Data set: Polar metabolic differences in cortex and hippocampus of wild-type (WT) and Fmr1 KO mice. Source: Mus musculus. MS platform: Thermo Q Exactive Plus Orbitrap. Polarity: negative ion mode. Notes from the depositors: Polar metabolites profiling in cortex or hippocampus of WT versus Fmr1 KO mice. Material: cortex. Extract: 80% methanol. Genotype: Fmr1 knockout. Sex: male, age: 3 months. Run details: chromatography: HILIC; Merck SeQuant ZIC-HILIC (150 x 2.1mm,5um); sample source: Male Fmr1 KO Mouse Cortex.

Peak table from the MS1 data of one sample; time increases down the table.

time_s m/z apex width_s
403 147.029 1.8e5 6
403 258.921 7.5e4 81
403 100.984 4.6e4 100
403 139.006 3.5e4 36
403 166.065 3.3e4 102
403 185.056 3.3e4 16
405 117.018 1.5e5 141
405 456.100 5.3e4 12
405 320.040 4.4e4 19
405 219.098 4.2e4 43
405 134.972 2.8e4 7
406 131.034 7.1e4 13
406 344.059 6.9e4 17
406 493.173 3.4e4 19
406 410.031 3.2e4 14
406 305.070 3.1e4 17
407 294.993 9.6e4 28
407 609.141 3.8e4 12
407 293.997 2.9e4 22
409 304.066 2.6e5 19
409 133.991 3.9e4 124
409 419.130 2.8e4 13
410 565.177 1.6e5 15
410 150.041 1.2e5 20
410 201.113 3.4e4 20
410 199.133 3.2e4 30
410 137.000 3.1e4 17
411 587.159 7.9e4 14
412 165.076 1.2e5 20
412 283.081 6.3e4 17
412 236.005 6.3e4 46
412 174.954 5.6e4 59
412 413.179 4.0e4 27
412 464.036 3.6e4 18
412 110.975 3.3e4 43
412 390.982 3.2e4 32
412 126.091 2.8e4 30
413 187.108 7.8e4 19
413 372.971 6.4e4 29
413 312.999 4.6e4 13
413 125.096 2.9e4 17
414 433.194 2.9e4 32
415 121.028 2.9e5 36
415 347.026 5.7e4 50
415 284.090 4.9e4 19
415 485.141 1.1e5 14
416 130.022 8.7e4 58
416 192.022 7.8e4 25
416 196.074 6.0e4 43
416 186.078 5.6e4 6
416 507.123 3.6e4 14
418 107.035 2.5e5 9
418 85.028 2.1e5 69
418 109.040 1.9e5 9
418 145.051 1.2e5 7
418 189.076 7.0e4 35
418 107.049 5.7e4 123
418 121.051 5.1e4 6
418 204.087 3.2e4 9
418 175.062 2.9e4 7
418 278.088 4.3e4 20
419 147.029 2.7e5 22
419 105.018 1.7e5 10
419 83.024 1.7e5 7
419 132.056 1.6e5 9
419 90.008 1.3e5 102
419 168.077 1.2e5 17
419 216.087 1.1e5 24
419 148.051 1.0e5 6
419 136.050 7.3e4 6
419 91.029 7.2e4 9
419 92.024 5.7e4 6
419 78.958 5.7e4 33
419 130.040 5.5e4 7
419 147.067 5.3e4 6
419 150.066 4.9e4 9
419 259.130 4.8e4 29
419 105.045 4.6e4 6
419 124.050 4.2e4 7
419 93.008 4.0e4 6
419 138.066 3.9e4 6
419 110.035 3.4e4 7
419 86.023 3.4e4 10
419 308.013 3.2e4 20
419 137.035 3.1e4 10
419 291.121 3.0e4 12
420 232.924 1.6e5 36
420 225.055 1.3e5 27
420 163.039 1.1e5 17
420 242.041 1.0e5 18
420 405.105 8.3e4 12
420 155.946 5.4e4 53
420 140.985 3.5e4 58
420 443.190 3.3e4 20
420 258.015 3.2e4 19
420 208.934 2.8e4 26
422 111.008 2.2e5 39
422 179.055 1.1e5 22
422 138.022 8.2e4 14
422 300.039 6.2e4 26
